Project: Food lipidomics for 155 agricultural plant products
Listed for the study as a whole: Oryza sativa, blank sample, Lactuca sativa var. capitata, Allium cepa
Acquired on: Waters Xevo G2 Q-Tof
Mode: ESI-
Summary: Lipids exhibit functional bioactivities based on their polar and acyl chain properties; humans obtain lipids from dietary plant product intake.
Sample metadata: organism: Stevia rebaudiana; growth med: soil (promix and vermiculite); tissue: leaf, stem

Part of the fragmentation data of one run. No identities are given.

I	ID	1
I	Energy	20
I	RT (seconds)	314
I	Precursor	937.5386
M/Z,RA
937.5388,1000
893.5356,37
892.5370,60
891.5330,80
615.2358,10
614.2346,29
613.2299,56
612.2255,49
543.2140,52
542.2152,152
541.2125,302
540.2039,66
539.2003,18
537.2164,14
528.1865,27
527.1911,57
526.1879,126
483.2042,14

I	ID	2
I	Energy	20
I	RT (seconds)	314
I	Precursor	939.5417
M/Z,RA
939.5420,1000
937.5397,458
894.5404,30
893.5353,77
892.5364,100
891.5365,45
615.2316,39
614.2310,63
613.2333,66
612.2254,38
544.2107,46
543.2131,168
542.2116,330
541.2120,309
540.2049,83
528.1906,78
527.1923,132
526.1901,122

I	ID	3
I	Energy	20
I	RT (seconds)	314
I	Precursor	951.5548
M/Z,RA
951.5527,1000
892.5378,69
891.8024,32
891.5333,52
614.2465,24
613.2233,45
612.2150,40
595.2142,29
554.2127,24
543.1985,43
542.2097,199
541.2107,253
540.2190,57
540.1902,34
539.2032,43
537.2075,27
527.1905,85
526.1923,116

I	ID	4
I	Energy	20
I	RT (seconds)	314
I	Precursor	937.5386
M/Z,RA
937.5397,1000
893.5422,31
892.5376,69
891.5344,83
614.2346,34
613.2325,56
612.2277,50
543.2157,51
542.2163,139
541.2132,307
540.2041,71
539.2003,21
537.2178,14
536.2064,14
528.1899,24
527.1915,66
526.1895,145
483.2072,13

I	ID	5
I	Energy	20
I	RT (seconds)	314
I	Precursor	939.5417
M/Z,RA
939.5414,1000
937.5392,476
894.5372,36
893.5383,59
892.5356,106
891.5329,47
615.2347,34
614.2299,71
613.2302,83
612.2224,53
544.2182,40
543.2117,199
542.2147,288
541.2116,305
540.2028,72
528.1898,84
527.1880,140
526.1895,145

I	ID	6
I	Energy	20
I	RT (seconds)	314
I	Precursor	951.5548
M/Z,RA
951.5551,1000
893.5166,24
892.5355,103
891.5057,55
613.2426,29
612.2150,57
556.1889,22
543.2042,53
542.2133,126
541.2148,300
540.2061,149
537.2197,21
536.2032,24
527.1862,34
526.1860,161
511.1646,20
486.1095,32
483.2032,38

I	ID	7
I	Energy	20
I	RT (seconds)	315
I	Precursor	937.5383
M/Z,RA
937.5380,1000
893.5350,33
892.5347,61
891.5336,83
614.2365,36
613.2286,51
612.2261,55
595.2211,12
543.2133,59
542.2133,148
541.2098,304
540.2021,76
539.1978,21
537.2169,14
528.1850,27
527.1920,57
526.1898,131
483.2059,16

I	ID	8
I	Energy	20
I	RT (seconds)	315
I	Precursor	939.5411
M/Z,RA
939.5402,1000
937.5386,441
894.5388,31
893.5375,77
892.5339,116
891.5331,41
614.2289,65
613.2286,76
612.2214,44
544.2165,41
543.2128,150
542.2154,285
541.2122,293
540.2039,74
539.2000,30
528.1911,74
527.1898,137
526.1899,131

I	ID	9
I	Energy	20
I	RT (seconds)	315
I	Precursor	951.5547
M/Z,RA
951.5501,1000
907.5621,18
893.5306,21
892.5139,40
891.5142,56
613.2188,33
612.2188,40
595.2134,18
581.2187,18
543.1877,26
542.2137,124
541.2074,319
540.2185,25
540.1826,77
539.2336,22
528.1947,34
527.1907,51
526.1970,155

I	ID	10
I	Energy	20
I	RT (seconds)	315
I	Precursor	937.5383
M/Z,RA
937.5378,1000
893.5343,40
892.5341,63
891.5319,83
615.2377,10
614.2319,31
613.2322,54
612.2258,54
543.2148,56
542.2128,133
541.2114,299
540.2051,61
539.1987,21
537.2175,11
528.1905,24
527.1916,62
526.1872,124
483.2048,10

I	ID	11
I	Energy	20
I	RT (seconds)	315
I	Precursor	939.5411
M/Z,RA
939.5434,1000
937.5399,493
894.5509,31
893.5362,89
892.5364,120
891.5323,41
615.2291,46
614.2320,68
613.2314,81
612.2258,39
544.2155,48
543.2133,165
542.2141,298
541.2101,323
540.2043,72
528.1909,72
527.1881,118
526.1866,128

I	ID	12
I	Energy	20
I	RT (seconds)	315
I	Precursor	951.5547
M/Z,RA
951.5521,1000
937.8217,30
892.5226,63
891.5485,39
891.4904,16
655.2703,31
613.2348,46
612.2370,54
543.2250,42
542.2252,117
541.2099,426
540.2131,61
536.2217,18
528.1866,15
527.2028,14
526.1839,103
483.2045,26
468.1919,16

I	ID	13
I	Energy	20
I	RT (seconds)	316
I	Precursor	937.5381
M/Z,RA
937.5396,1000
893.5383,32
892.5374,60
891.5339,78
615.2411,9
614.2322,34
613.2313,54
612.2297,57
543.2125,62
542.2150,143
541.2118,286
540.2050,72
539.1968,16
537.2172,14
528.1909,25
527.1912,53
526.1882,126
509.1922,9

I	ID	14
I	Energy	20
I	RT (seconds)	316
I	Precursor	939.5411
M/Z,RA
939.5435,1000
937.5389,459
894.5339,33
893.5402,76
892.5367,105
891.5319,31
615.2368,30
614.2358,61
613.2314,72
612.2262,47
544.2178,47
543.2150,162
542.2147,289
541.2118,290
540.2049,69
528.1870,64
527.1900,125
526.1874,147

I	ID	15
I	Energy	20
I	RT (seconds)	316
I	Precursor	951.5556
M/Z,RA
951.5532,1000
892.5131,24
891.5142,58
612.2241,40
543.2413,22
542.2136,146
541.2136,310
540.2117,76
539.2321,26
537.2011,50
527.1993,47
526.2056,62
526.1779,53
510.2406,37
509.1868,33
507.1785,24
483.2015,32
468.1864,44

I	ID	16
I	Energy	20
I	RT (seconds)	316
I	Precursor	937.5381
M/Z,RA
937.5401,1000
893.5375,40
892.5389,66
891.5349,84
615.2366,11
614.2344,31
613.2325,53
612.2285,51
543.2164,60
542.2131,144
541.2124,320
540.2051,60
539.1974,18
537.2181,13
528.1901,27
527.1910,62
526.1884,126
483.2018,11

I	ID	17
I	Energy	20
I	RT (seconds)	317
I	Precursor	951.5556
M/Z,RA
951.5526,1000
892.5246,29
891.5469,42
613.2361,43
554.2104,15
543.2244,45
542.2252,33
542.2041,76
541.2084,292
540.2098,19
540.1739,21
537.2373,16
528.1854,30
527.1942,31
526.1906,117
510.1665,17
483.2121,14
481.2137,15

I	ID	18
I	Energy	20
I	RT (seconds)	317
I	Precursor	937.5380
M/Z,RA
937.5386,1000
893.5314,37
892.5352,60
891.5308,73
614.2288,29
613.2313,49
612.2260,49
595.2244,10
543.2153,55
542.2150,125
541.2105,297
540.2047,73
539.1973,16
536.2048,9
528.1895,24
527.1917,61
526.1877,125
483.2056,14

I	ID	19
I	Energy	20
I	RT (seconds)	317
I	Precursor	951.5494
M/Z,RA
951.5511,1000
908.5222,40
893.5566,16
892.5261,22
891.5477,63
804.4294,20
614.1998,21
613.2426,54
612.2079,26
543.2050,25
542.2045,76
541.2123,251
540.1934,82
537.2265,22
527.1770,98
526.1962,127
483.1948,17
468.2087,17

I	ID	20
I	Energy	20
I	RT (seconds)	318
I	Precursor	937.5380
M/Z,RA
937.5374,1000
893.5300,38
892.5337,58
891.5294,83
615.2441,12
614.2343,17
613.2333,54
612.2228,47
543.2158,42
542.2148,130
541.2121,283
540.2059,56
539.1941,17
537.2213,12
528.1907,17
527.1895,54
526.1886,129
483.2066,8

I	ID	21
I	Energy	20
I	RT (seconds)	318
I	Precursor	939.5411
M/Z,RA
939.5410,1000
937.5372,514
894.5386,34
893.5372,75
892.5324,82
891.5363,50
615.2306,22
614.2302,79
613.2314,80
612.2294,44
544.2134,49
543.2126,167
542.2135,268
541.2109,289
540.2036,88
528.1890,62
527.1868,115
526.1876,114

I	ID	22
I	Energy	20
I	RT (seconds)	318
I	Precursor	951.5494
M/Z,RA
951.5483,1000
906.5267,20
891.5182,99
627.1878,23
613.2206,79
580.2158,21
556.2006,36
554.1756,20
543.2189,31
542.2246,107
541.2180,274
540.2080,79
528.2060,23
527.1840,103
526.1929,273
485.2013,19
484.2178,28
483.2151,35

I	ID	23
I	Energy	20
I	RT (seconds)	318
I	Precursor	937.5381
M/Z,RA
937.5371,1000
893.5571,18
893.5073,27
892.5344,63
891.5308,84
615.2413,9
614.2292,24
613.2313,49
612.2188,59
543.2143,58
542.2133,148
541.2112,314
540.2081,66
537.2119,13
528.1870,15
527.1879,51
526.1907,111
483.2080,13

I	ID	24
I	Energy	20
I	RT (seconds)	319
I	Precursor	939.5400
M/Z,RA
939.5438,1000
937.5431,462
894.5397,28
893.5275,79
892.5368,110
891.5414,42
614.2386,60
613.2281,71
612.2273,41
544.2160,38
544.1890,32
543.2112,168
542.2131,272
541.2109,287
540.2028,68
528.1939,75
527.1910,146
526.1908,102

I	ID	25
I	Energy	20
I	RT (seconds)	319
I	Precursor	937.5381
M/Z,RA
937.5386,1000
893.5334,30
892.5378,49
891.5321,77
615.2432,9
614.2347,35
613.2325,52
612.2255,53
543.2165,55
542.2120,149
541.2119,271
540.2021,48
539.2031,16
537.2103,16
536.2087,10
528.1919,25
527.1947,55
526.1900,131

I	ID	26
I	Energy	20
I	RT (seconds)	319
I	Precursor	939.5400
M/Z,RA
939.5439,1000
937.5387,430
894.5453,23
893.5406,69
892.5396,105
891.5243,37
615.2397,28
614.2311,56
613.2339,58
612.2281,38
543.2098,130
542.2156,286
541.2108,215
540.2043,70
537.2096,25
528.1927,46
527.1932,110
526.1926,103

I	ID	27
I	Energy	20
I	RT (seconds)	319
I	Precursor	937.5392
M/Z,RA
937.5388,1000
893.5373,37
892.5341,52
891.5279,72
614.2331,23
613.2355,66
612.2269,56
596.2029,13
543.2115,53
542.2145,130
541.2097,304
540.2047,63
539.2044,17
537.2175,14
528.1820,22
527.1851,74
526.1877,107
483.1957,11

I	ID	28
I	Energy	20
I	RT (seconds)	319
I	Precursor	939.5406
M/Z,RA
939.5430,1000
937.5365,457
893.5319,87
892.5312,82
891.5345,34
615.2378,49
614.2321,39
613.2303,57
612.2272,39
544.2115,26
543.2134,142
542.2129,356
541.2114,244
540.2109,63
528.1857,61
527.1940,128
526.1862,83
496.2221,29

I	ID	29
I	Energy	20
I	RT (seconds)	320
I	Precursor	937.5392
M/Z,RA
937.5376,1000
893.5341,32
892.5363,60
891.5325,86
615.2104,8
614.2355,40
613.2299,51
612.2235,39
603.4870,9
595.2197,8
543.2101,44
542.2131,127
541.2128,271
540.2015,54
528.1848,22
527.1886,44
526.1854,87
483.2056,11

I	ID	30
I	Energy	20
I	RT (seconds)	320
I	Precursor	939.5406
M/Z,RA
939.5383,1000
937.5364,531
894.5400,46
893.5443,60
892.5359,111
615.2368,35
614.2278,73
613.2313,93
612.2183,22
544.2202,48
543.2135,103
542.2099,255
541.2087,267
540.1887,45
539.2027,26
528.1940,46
527.1883,81
526.1856,145

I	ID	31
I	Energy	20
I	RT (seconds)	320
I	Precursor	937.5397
M/Z,RA
937.5364,1000
893.5350,26
892.5349,34
891.5392,50
615.2398,10
614.2382,18
613.2197,72
612.2305,47
543.2110,57
542.2164,132
541.2123,253
540.2076,57
539.1868,9
538.2313,9
528.1988,28
527.2094,29
527.1821,24
526.1871,130

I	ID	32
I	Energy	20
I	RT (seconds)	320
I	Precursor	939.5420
M/Z,RA
939.5435,1000
937.5372,376
893.5359,114
892.5328,90
641.3202,32
614.2278,33
613.2339,69
612.2299,54
544.2079,52
543.2167,214
542.4099,28
542.2081,231
541.2112,256
540.2032,39
529.1936,23
528.2024,124
527.1953,66
526.1908,113

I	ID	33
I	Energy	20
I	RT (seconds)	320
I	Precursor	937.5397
M/Z,RA
937.5399,1000
893.5391,23
892.5371,48
891.5312,90
723.6400,16
614.2308,29
613.2293,82
612.2277,52
543.2128,61
542.2162,120
541.3500,14
541.2119,295
540.2039,51
536.2131,16
528.1928,24
527.1960,50
526.1835,140
482.2072,15

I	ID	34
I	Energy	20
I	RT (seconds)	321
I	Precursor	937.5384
M/Z,RA
937.5339,1000
893.5366,26
892.5302,22
891.5103,40
614.2289,23
613.2393,15
612.2145,43
544.2419,9
543.2261,29
542.2160,92
541.2111,150
540.2098,42
527.2196,12
527.1833,19
526.1874,58
525.1754,8
520.2145,17
484.2314,7

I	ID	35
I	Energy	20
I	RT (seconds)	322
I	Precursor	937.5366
M/Z,RA
937.5414,1000
892.5330,69
891.5197,36
851.5433,19
614.2180,47
612.2313,84
592.4901,20
543.2090,107
542.2234,180
541.4742,20
541.2072,261
540.1972,81
537.1820,48
536.2120,47
527.1925,83
526.1922,154
516.9889,38
481.2126,23

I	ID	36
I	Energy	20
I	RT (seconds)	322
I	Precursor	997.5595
M/Z,RA
997.5573,1000
995.5785,100
952.5131,30
909.4708,17
866.4959,17
865.5318,28
865.4841,53
864.5036,70
848.4788,15
675.2590,19
674.2531,22
672.2474,24
587.2023,27
586.2205,23
586.1866,31
585.2025,269
572.2016,73
293.9200,21

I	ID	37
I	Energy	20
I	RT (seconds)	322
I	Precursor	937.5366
M/Z,RA
937.5294,1000
893.5444,16
892.5335,98
891.5320,89
612.2415,23
571.1808,15
553.2003,16
543.1996,26
542.2264,64
541.2152,284
540.2061,28
539.2142,19
528.2016,16
527.1931,24
526.1776,72
519.7412,16
483.2101,28
353.3378,20

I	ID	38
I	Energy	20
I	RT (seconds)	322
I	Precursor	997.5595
M/Z,RA
997.5559,1000
980.1179,31
953.5199,48
951.5358,21
864.5029,53
675.2787,23
672.2425,27
601.2173,44
587.1967,54
586.2094,43
586.1660,23
585.1987,159
573.1909,37
572.1718,20
557.1978,19
512.1639,27
365.2587,48
276.7107,19

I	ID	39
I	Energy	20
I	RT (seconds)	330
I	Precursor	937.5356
M/Z,RA
937.5358,1000
935.5204,18
893.5457,42
892.5428,30
891.5196,107
890.5303,25
613.2437,40
613.2103,21
612.2303,41
556.2286,35
543.2057,103
542.2103,75
541.2090,513
540.1951,39
527.1909,82
526.1844,332
510.1774,33
195.1029,20

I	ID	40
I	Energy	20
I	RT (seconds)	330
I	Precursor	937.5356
M/Z,RA
937.5354,1000
893.5334,26
892.5500,55
892.5129,29
891.5283,101
613.2303,96
553.2180,27
543.1803,72
542.2050,143
541.2086,295
540.1904,59
537.2372,21
528.1970,22
527.1920,45
526.3141,27
526.1837,134
509.2077,25
483.2022,25

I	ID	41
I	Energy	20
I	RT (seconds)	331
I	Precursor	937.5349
M/Z,RA
937.5363,1000
893.5232,23
892.5321,43
891.5239,57
614.2358,24
613.2250,53
612.2133,32
595.2305,16
543.2115,52
542.2536,31
542.2099,172
541.2081,297
540.2322,17
540.1949,70
528.1979,16
527.1937,78
526.1872,105
482.3459,19

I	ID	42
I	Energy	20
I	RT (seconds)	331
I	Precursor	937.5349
M/Z,RA
937.5344,1000
893.5184,29
892.5136,37
891.5651,21
891.4967,33
614.2365,22
613.2302,22
612.2169,45
543.2083,92
542.2139,134
541.5403,28
541.2090,332
540.1984,90
539.1891,16
538.2168,21
528.1924,21
527.1771,20
526.1863,133

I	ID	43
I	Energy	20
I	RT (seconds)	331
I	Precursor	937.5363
M/Z,RA
937.5344,1000
893.5336,30
892.5082,30
891.5238,82
614.2222,24
613.2322,67
612.2258,67
597.2396,53
543.2137,80
542.2125,139
541.4478,17
541.3456,16
541.2065,379
540.2015,40
539.1898,33
527.1975,71
526.1857,142
508.2201,35

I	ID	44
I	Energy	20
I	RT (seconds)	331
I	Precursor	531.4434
M/Z,RA
531.4416,1000
489.0006,28
488.4523,178
487.4538,465
487.0929,12
465.9977,24
448.4232,34
447.4289,40
445.4408,22
421.4400,14
382.3167,11
125.0290,44
125.0202,20

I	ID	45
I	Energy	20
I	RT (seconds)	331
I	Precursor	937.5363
M/Z,RA
937.5352,1000
893.5255,66
892.5365,55
891.5348,56
710.3085,38
615.2467,18
614.2144,22
613.2359,51
612.2249,45
556.2390,12
543.2196,35
542.2155,121
541.2085,313
540.2006,87
539.1945,11
528.1918,18
527.1884,61
526.1904,96

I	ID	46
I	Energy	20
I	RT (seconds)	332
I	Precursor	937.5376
M/Z,RA
937.5334,1000
893.5549,15
892.5317,53
891.5599,22
891.5052,35
614.2291,41
613.2312,53
612.2299,39
595.2218,16
555.2673,13
543.2122,48
542.2074,149
541.2087,227
540.2043,58
539.1796,29
528.1977,18
527.1906,48
526.1794,151

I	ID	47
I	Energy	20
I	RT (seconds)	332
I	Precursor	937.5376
M/Z,RA
937.5349,1000
893.5364,42
892.5400,42
891.5262,64
615.2242,8
614.2356,18
613.2383,39
612.2250,28
543.2071,51
542.2141,128
541.2068,267
540.1971,59
539.1891,18
538.2134,11
537.2081,22
528.1923,19
527.1885,69
526.1889,112

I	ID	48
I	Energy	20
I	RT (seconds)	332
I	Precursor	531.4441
M/Z,RA
531.4427,1000
513.4153,11
489.4624,23
488.5172,9
488.4589,139
487.5766,8
487.4543,353
448.4166,14
447.4244,47
446.4442,13
445.4476,60
427.4401,11
168.1527,20
152.0139,8
125.0250,28
122.0305,11

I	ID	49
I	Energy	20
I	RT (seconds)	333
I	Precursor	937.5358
M/Z,RA
937.5347,1000
893.5674,9
893.5206,20
892.5358,32
891.5241,53
614.2329,30
613.2308,50
612.2128,48
612.1141,27
595.2097,10
543.2104,50
542.2174,149
541.2126,290
540.2057,83
528.1808,26
527.1943,84
526.1859,80
509.1926,15

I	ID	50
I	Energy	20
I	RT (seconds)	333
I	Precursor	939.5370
M/Z,RA
939.5394,1000
937.5400,516
893.5312,49
892.5919,28
892.5291,139
614.2379,69
613.2407,42
612.2280,51
544.2126,33
543.2115,172
542.2111,265
541.2096,263
540.2029,61
539.2200,25
529.1765,44
528.1904,76
527.1875,118
526.1873,136

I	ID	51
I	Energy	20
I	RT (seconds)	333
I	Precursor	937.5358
M/Z,RA
937.5344,1000
893.5345,20
892.5349,51
891.5323,101
615.2360,11
614.2249,30
613.2322,42
612.2336,32
595.2167,11
543.2144,64
542.2136,120
541.2074,297
540.2077,75
528.1873,22
527.1980,65
526.3164,20
526.1905,138
494.2183,15

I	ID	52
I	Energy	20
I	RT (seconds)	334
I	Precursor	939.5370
M/Z,RA
939.5386,1000
937.5352,384
893.5454,47
892.5273,96
891.5176,27
615.2337,29
614.2317,41
613.2303,57
544.2136,35
543.2161,123
542.2056,258
541.2111,240
540.1984,49
539.1951,35
538.2192,18
528.1798,60
527.1873,139
526.1874,118

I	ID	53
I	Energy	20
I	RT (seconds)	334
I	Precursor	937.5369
M/Z,RA
937.5353,1000
893.5216,29
892.5201,31
891.5321,73
614.2185,11
613.2259,53
612.2209,32
595.2099,12
582.1741,14
554.2328,12
543.2242,37
542.2104,140
541.2071,340
540.1979,79
539.2029,14
528.1957,19
527.1882,50
526.1894,93

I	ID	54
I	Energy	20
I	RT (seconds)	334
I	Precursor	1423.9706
M/Z,RA
1423.9806,688
533.4543,55
532.5379,46
532.4488,204
531.4416,1000

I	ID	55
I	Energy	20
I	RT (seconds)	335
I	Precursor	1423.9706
M/Z,RA
1423.9750,717
532.4507,293
531.4399,1000

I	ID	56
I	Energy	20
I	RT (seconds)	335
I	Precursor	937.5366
M/Z,RA
937.5357,1000
893.5496,23
892.5665,19
892.5158,32
891.5295,62
614.2418,39
613.2387,43
612.2247,36
582.2125,16
543.2178,43
542.2123,157
541.3365,14
541.2109,329
540.1941,66
528.1924,21
527.1842,44
526.3173,14
526.1956,125

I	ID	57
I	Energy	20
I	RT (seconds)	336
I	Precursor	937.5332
M/Z,RA
937.5347,1000
893.5477,18
892.5250,35
891.5176,52
615.2310,18
614.2576,17
613.2674,22
613.2164,28
612.2249,27
543.2036,52
542.2634,21
542.2065,103
541.2157,241
540.2119,57
537.4150,22
527.1876,67
526.1859,143
509.1992,22

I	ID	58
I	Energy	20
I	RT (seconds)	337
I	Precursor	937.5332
M/Z,RA
937.5352,1000
892.5358,55
891.5262,52
615.2503,21
614.2252,33
613.2322,30
612.2151,45
599.2559,10
554.2037,15
543.2352,21
542.2113,77
541.2125,234
540.2023,46
528.1962,41
527.1946,116
526.1911,84
525.1953,8
468.1879,9

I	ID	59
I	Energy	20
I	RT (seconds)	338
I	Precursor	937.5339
M/Z,RA
937.5373,1000
893.5547,27
892.5227,25
891.5279,24
890.4533,41
614.2024,15
612.2313,59
599.2170,23
585.2003,21
552.2177,15
543.2030,76
542.2141,212
541.2161,252
540.2096,97
539.1828,28
528.2190,18
526.1861,156
468.2010,15

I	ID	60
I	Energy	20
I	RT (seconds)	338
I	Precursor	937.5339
M/Z,RA
937.5417,1000
892.5305,25
891.4915,59
890.5500,27
614.2330,17
613.2312,59
612.2111,28
563.2025,17
553.2134,28
543.2035,36
542.2197,75
541.2089,242
540.2142,32
539.2224,20
537.2169,31
527.1714,22
526.1882,33
495.2059,34

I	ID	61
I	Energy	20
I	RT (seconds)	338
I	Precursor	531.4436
M/Z,RA
531.4462,1000
513.4419,7
490.4791,11
489.4771,19
488.4540,142
487.4552,322
464.4453,15
448.4315,12
447.4608,7
447.4272,29
447.4077,18
446.4424,24
445.4250,8
229.0801,7
122.0478,7
122.0343,8

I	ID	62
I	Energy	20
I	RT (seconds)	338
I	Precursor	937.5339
M/Z,RA
937.5271,1000
891.5674,29
891.5155,40
613.2281,51
595.2125,28
564.2106,49
556.2484,23
544.7635,35
542.2333,122
542.2050,115
541.2048,429
540.2043,121
537.2220,35
528.1938,22
527.1937,54
526.2110,37
526.1744,133
494.3182,33

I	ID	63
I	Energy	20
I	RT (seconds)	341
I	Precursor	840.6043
M/Z,RA
767.5197,150
756.5776,157
755.5385,142
753.5327,173
544.8939,173
475.3080,842
340.3306,488
339.3259,1000
279.2288,189
171.0046,142
159.9769,205
158.9747,378
156.9812,370
156.9215,157
152.9999,441
100.9352,751

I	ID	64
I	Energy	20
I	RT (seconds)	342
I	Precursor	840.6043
M/Z,RA
769.5225,149
756.5617,99
755.6278,183
755.5758,376
508.8012,144
493.3398,104
475.3280,218
415.2254,89
339.3298,683
160.9764,208
158.9821,94
158.9717,94
152.9975,149
101.0469,89
101.0205,1000
100.9337,282

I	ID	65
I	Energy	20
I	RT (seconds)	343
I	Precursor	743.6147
M/Z,RA
714.5148,535
682.6087,448
384.3448,362
281.2557,310
255.2336,1000
255.2144,569
254.2225,811
225.2130,552

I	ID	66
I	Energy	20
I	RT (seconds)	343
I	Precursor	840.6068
M/Z,RA
821.4948,191
755.5461,1000
753.5626,209
746.8642,313
494.3293,409
472.9775,183
414.2069,235
339.3486,191
339.3259,400
158.9704,669
152.9967,313

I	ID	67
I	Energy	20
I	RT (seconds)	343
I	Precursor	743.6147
M/Z,RA
491.2765,590
279.2361,1000

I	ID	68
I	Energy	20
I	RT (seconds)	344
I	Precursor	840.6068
M/Z,RA
755.5648,863
738.5308,345
729.5354,431
680.6116,708
493.3495,449
493.3312,1000
482.3197,449
475.3300,708
475.3017,587
381.3649,569
339.3336,846
278.2247,345
159.9707,380
158.9710,311
153.0093,311
100.9343,673

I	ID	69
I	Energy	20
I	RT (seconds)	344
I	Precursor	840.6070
M/Z,RA
795.4123,364
755.5789,337
755.5463,191
754.5599,613
753.5746,104
490.2083,318
340.3376,208
339.3304,376
279.2429,225
161.8957,162
158.9767,1000

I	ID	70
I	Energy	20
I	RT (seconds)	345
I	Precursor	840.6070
M/Z,RA
756.5309,235
755.5776,494
747.5396,222
475.2957,247
340.3311,1000
339.3191,271
210.8496,309

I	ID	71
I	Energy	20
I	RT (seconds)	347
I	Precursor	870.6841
M/Z,RA
783.5900,136
708.6599,135
690.6498,66
521.3532,59
503.3495,84
467.4309,466
466.4284,1000
411.3770,68
367.3531,199
365.3813,166
279.2360,137
179.0569,178
161.0407,67
152.9964,94
149.0452,87
131.0361,89
119.0348,101
101.0233,201

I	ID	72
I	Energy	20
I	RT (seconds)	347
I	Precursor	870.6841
M/Z,RA
783.5939,171
708.6461,82
690.6277,121
503.3660,103
467.4265,207
466.4264,1000
415.2101,66
411.3758,76
367.3618,172
365.3962,82
365.3689,128
227.2002,181
179.0603,105
179.0496,78
131.0334,70
119.0362,98
113.0236,68
101.0254,149

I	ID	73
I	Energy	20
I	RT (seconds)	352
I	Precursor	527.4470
M/Z,RA
527.4501,1000
491.1131,14
487.4543,10
483.4510,5
261.2030,7
164.0435,12
163.0439,24
162.0333,12
151.1821,6
145.0287,224
121.8655,25
119.0630,8
119.0490,20
119.0392,6
118.0461,37
118.0372,53
117.0498,8
117.0332,40

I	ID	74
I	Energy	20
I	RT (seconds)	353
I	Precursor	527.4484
M/Z,RA
527.4492,1000
424.2529,7
345.7608,5
163.0431,44
162.0280,20
147.0354,15
146.0373,8
145.0281,202
119.0464,85
118.0403,35
117.0394,8
117.0297,17
